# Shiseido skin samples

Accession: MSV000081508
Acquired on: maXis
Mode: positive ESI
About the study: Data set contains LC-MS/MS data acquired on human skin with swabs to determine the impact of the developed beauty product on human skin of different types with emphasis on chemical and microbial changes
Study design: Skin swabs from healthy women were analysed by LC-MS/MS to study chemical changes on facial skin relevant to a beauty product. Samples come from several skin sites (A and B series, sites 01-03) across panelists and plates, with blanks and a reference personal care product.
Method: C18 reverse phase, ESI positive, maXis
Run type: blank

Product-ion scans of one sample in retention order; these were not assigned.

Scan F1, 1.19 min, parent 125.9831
[84.961:81]
[89.028:31]
[89.960:51]
[98.060:57]
[99.004:100]
[113.037:86]
[113.095:8]

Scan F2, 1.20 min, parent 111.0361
[79.018:34]
[90.529:34]
[97.028:38]
[97.529:27]
[98.510:100]
[99.243:29]
[99.531:30]
[107.516:28]
[108.539:67]

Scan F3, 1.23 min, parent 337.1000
[125.133:31]
[177.039:31]
[250.932:20]
[282.880:15]
[299.098:16]
[308.957:36]
[317.225:26]
[318.913:23]
[319.182:4]
[328.923:24]
[330.917:14]
[337.100:100]

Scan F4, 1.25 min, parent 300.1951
[133.086:30]
[157.079:26]
[185.071:4]
[234.942:44]
[257.248:24]
[258.111:30]
[264.919:24]
[283.172:100]
[284.177:26]
[288.097:7]

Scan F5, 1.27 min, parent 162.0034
[120.981:64]
[125.987:100]
[144.008:82]
[151.066:100]

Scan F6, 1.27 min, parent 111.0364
[87.003:100]
[87.980:54]
[97.991:42]

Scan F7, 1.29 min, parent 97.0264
[97.007:100]
[97.040:20]

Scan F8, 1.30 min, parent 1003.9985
[606.064:3]
[631.689:12]
[725.448:4]
[767.995:7]
[812.137:5]
[815.140:3]
[827.721:2]
[828.548:15]
[829.114:21]
[918.613:4]
[927.211:5]
[943.983:100]
[944.525:8]
[944.989:35]
[945.966:7]
[946.028:8]
[955.580:7]
[955.746:9]
[956.087:8]
[956.539:9]
[957.829:4]

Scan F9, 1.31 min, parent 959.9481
[698.830:100]
[775.972:65]
[901.987:61]
[957.963:44]

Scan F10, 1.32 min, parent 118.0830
[106.538:22]
[118.084:100]

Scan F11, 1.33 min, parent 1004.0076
[248.908:13]
[411.690:3]
[672.196:11]
[676.298:3]
[686.721:12]
[717.666:17]
[720.815:5]
[728.327:12]
[789.986:13]
[796.651:7]
[882.979:7]
[943.986:100]
[944.146:10]
[944.811:18]
[945.007:17]
[945.978:18]
[963.101:11]

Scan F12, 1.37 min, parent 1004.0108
[394.026:24]
[674.729:24]
[759.626:19]
[772.741:5]
[871.627:38]
[939.000:10]
[943.996:100]
[944.340:27]
[944.972:18]
[945.027:17]

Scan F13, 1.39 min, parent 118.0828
[100.025:30]
[116.004:33]
[118.086:100]

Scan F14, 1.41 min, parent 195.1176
[89.058:43]
[133.087:100]
[135.042:16]
[151.096:11]
[154.967:28]
[166.985:27]
[176.977:82]
[176.996:29]
[177.979:19]
[179.092:45]

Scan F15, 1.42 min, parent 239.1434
[89.061:100]
[97.099:53]
[133.084:71]
[175.101:75]
[195.121:90]
[196.955:40]
[197.928:38]
[214.927:11]
[216.964:56]
[218.965:41]

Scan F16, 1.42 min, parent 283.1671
[97.102:38]
[177.109:18]
[185.159:36]
[221.140:26]
[223.098:23]
[239.144:60]
[255.887:12]
[256.876:19]
[256.932:47]
[258.251:6]
[260.017:21]
[281.246:31]
[283.168:100]

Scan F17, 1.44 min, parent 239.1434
[89.059:51]
[133.087:100]
[151.117:23]
[177.112:38]
[223.112:36]
[227.960:39]

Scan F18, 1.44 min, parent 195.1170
[133.081:22]
[140.957:24]
[151.098:30]
[158.974:32]
[176.980:100]
[177.090:24]
[178.973:13]
[185.083:18]
[195.118:53]

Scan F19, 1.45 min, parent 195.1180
[89.060:41]
[133.087:13]
[133.848:3]
[135.045:6]
[174.987:14]
[176.985:50]
[177.016:13]
[177.115:17]
[179.090:34]
[179.108:15]
[186.925:7]
[195.120:100]

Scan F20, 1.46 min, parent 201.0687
[183.171:27]
[184.001:30]
[184.970:100]
[185.112:19]
[191.935:32]
[195.015:17]

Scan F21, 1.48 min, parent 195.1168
[133.084:16]
[137.026:26]
[142.957:27]
[151.094:36]
[158.966:49]
[160.973:16]
[160.987:20]
[176.976:100]
[177.074:25]
[177.976:21]
[179.082:15]
[193.061:16]
[195.117:87]

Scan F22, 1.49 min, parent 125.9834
[84.963:39]
[97.033:32]
[97.047:12]
[98.999:100]
[99.066:18]
[106.994:29]
[107.082:6]
[107.951:5]

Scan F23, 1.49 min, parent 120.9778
[79.940:5]
[84.960:100]
[84.980:17]
[85.965:17]
[97.030:19]
[102.970:67]
[104.006:17]
[109.033:18]

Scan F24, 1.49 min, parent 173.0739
[146.027:8]
[150.011:13]
[155.098:4]
[156.975:10]
[173.077:100]

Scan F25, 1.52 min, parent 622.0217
[227.919:68]
[246.918:41]
[254.934:57]
[289.946:70]
[314.943:87]
[332.979:54]
[393.452:99]
[394.682:54]
[413.993:80]
[455.984:72]
[476.505:19]
[504.793:86]
[506.803:27]
[514.377:100]
[548.841:22]
[559.018:86]

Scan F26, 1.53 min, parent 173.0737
[130.044:11]
[143.993:12]
[150.014:4]
[155.066:8]
[155.972:10]
[155.999:3]
[173.076:100]

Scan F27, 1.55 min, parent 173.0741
[98.999:4]
[132.002:4]
[133.973:3]
[142.981:4]
[148.053:4]
[155.109:5]
[163.963:4]
[173.077:100]

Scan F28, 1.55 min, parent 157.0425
[96.998:38]
[116.029:80]
[120.970:69]
[124.981:100]
[133.978:46]
[134.957:55]
[138.992:56]
[142.032:60]
[142.987:60]

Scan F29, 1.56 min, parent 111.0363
[84.043:34]
[88.022:26]
[90.095:8]
[99.013:100]

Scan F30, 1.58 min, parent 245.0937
[193.036:6]
[209.184:8]
[214.988:3]
[245.095:100]

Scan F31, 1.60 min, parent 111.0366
[88.021:42]
[90.011:43]
[92.987:31]
[97.028:100]

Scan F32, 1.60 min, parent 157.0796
[104.019:11]
[133.975:35]
[157.081:100]

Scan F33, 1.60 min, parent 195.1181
[89.059:51]
[135.043:21]
[151.092:31]
[158.966:65]
[175.969:4]
[176.980:100]
[177.110:17]
[195.119:68]

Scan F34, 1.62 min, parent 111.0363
[74.978:49]
[79.017:39]
[88.024:100]
[90.947:43]
[93.044:36]
[108.877:12]

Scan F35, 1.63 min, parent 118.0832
[96.018:43]
[118.087:100]

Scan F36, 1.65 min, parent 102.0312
[79.020:35]
[84.963:11]
[88.023:36]
[97.031:100]

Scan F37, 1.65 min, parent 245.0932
[110.108:66]
[146.001:78]
[170.961:100]
[191.925:85]
[209.086:32]
[209.926:73]
[216.971:76]
[227.049:27]
[227.101:75]
[227.134:19]

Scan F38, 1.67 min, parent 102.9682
[84.959:100]
[97.031:26]
[102.969:60]

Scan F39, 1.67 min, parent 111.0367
[88.022:55]
[97.028:100]
[99.859:13]
[109.043:81]

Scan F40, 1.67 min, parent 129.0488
[107.539:81]
[118.005:100]

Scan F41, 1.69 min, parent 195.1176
[133.086:23]
[151.095:6]
[158.970:24]
[161.049:25]
[166.983:17]
[176.980:100]
[179.087:44]
[180.152:13]

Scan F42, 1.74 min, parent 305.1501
[199.157:49]
[206.887:50]
[210.977:15]
[223.040:27]
[225.898:53]
[264.903:52]
[268.921:33]
[270.922:74]
[277.935:53]
[283.030:26]
[283.919:100]
[286.290:49]
[302.334:23]
[302.939:47]

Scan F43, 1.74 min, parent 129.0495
[97.509:36]
[129.053:100]

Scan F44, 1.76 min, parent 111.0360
[75.994:14]
[88.001:69]
[88.022:100]
[96.007:52]

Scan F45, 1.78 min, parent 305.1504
[197.015:100]
[233.018:68]
[250.913:12]
[253.814:18]
[285.273:67]
[303.031:53]
[303.132:73]
[303.318:25]

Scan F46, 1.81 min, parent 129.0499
[107.017:18]
[114.530:27]
[115.504:28]
[129.052:100]

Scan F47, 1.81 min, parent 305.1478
[115.075:80]
[219.047:63]
[230.926:61]
[248.076:60]
[264.286:100]
[281.920:63]
[293.927:64]

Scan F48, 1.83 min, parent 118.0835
[100.023:15]
[118.085:100]

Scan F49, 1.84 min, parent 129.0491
[112.081:100]

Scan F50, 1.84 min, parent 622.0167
[228.904:88]
[245.930:49]
[289.942:84]
[308.942:75]
[354.931:79]
[392.345:13]
[400.229:56]
[410.842:91]
[411.838:94]
[429.347:67]
[430.840:100]
[443.863:18]
[447.837:70]
[475.988:60]
[509.775:45]
[515.281:98]
[591.995:18]
[604.831:65]
[605.068:41]

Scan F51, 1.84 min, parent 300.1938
[133.085:24]
[181.039:14]
[198.842:23]
[203.054:27]
[212.919:26]
[216.886:16]
[256.061:22]
[281.107:23]
[281.914:17]
[283.177:100]

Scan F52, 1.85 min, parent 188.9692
[126.990:14]
[152.950:41]
[154.987:8]
[170.963:5]
[171.103:16]
[188.970:100]

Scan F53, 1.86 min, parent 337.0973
[281.177:16]
[316.896:8]
[320.911:10]
[337.099:100]

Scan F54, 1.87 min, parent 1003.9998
[247.933:12]
[598.744:9]
[691.854:12]
[797.334:11]
[832.626:10]
[878.242:14]
[932.578:3]
[943.994:100]
[944.971:12]
[945.023:8]
[968.247:6]

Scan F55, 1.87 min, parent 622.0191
[155.031:78]
[232.935:69]
[245.934:68]
[248.920:75]
[331.950:49]
[392.824:51]
[411.974:60]
[465.873:51]
[466.505:100]
[477.990:56]
[553.939:61]
[584.346:83]
[600.222:58]

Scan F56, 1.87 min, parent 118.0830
[118.086:100]

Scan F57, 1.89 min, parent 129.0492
[92.938:24]
[112.357:5]
[119.058:24]
[129.049:100]

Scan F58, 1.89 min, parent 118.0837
[118.035:21]
[118.085:100]
[118.410:5]

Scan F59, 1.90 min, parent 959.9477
[103.128:16]
[434.320:47]
[682.701:72]
[723.636:100]
[755.017:18]
[780.758:42]
[781.668:65]
[815.776:32]
[827.197:57]
[832.826:63]
[875.374:55]
[879.623:35]
[880.185:51]
[925.921:24]
[957.965:47]
[957.999:60]

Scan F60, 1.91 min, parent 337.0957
[225.948:68]
[228.959:73]
[283.145:67]
[308.998:18]
[313.893:67]
[317.167:100]
[326.930:57]
[333.948:20]
[334.092:29]
[335.170:73]

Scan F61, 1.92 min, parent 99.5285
[79.017:100]
[82.983:70]

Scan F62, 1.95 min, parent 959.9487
[373.923:71]
[480.478:62]
[583.747:56]
[694.195:89]
[718.642:52]
[822.793:84]
[825.968:100]
[841.097:42]
[902.010:40]
[922.017:36]
[957.998:86]

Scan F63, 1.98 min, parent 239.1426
[89.058:20]
[133.084:32]
[134.020:32]
[151.096:28]
[163.068:27]
[171.956:24]
[177.112:100]
[179.065:21]
[195.126:26]
[211.045:21]
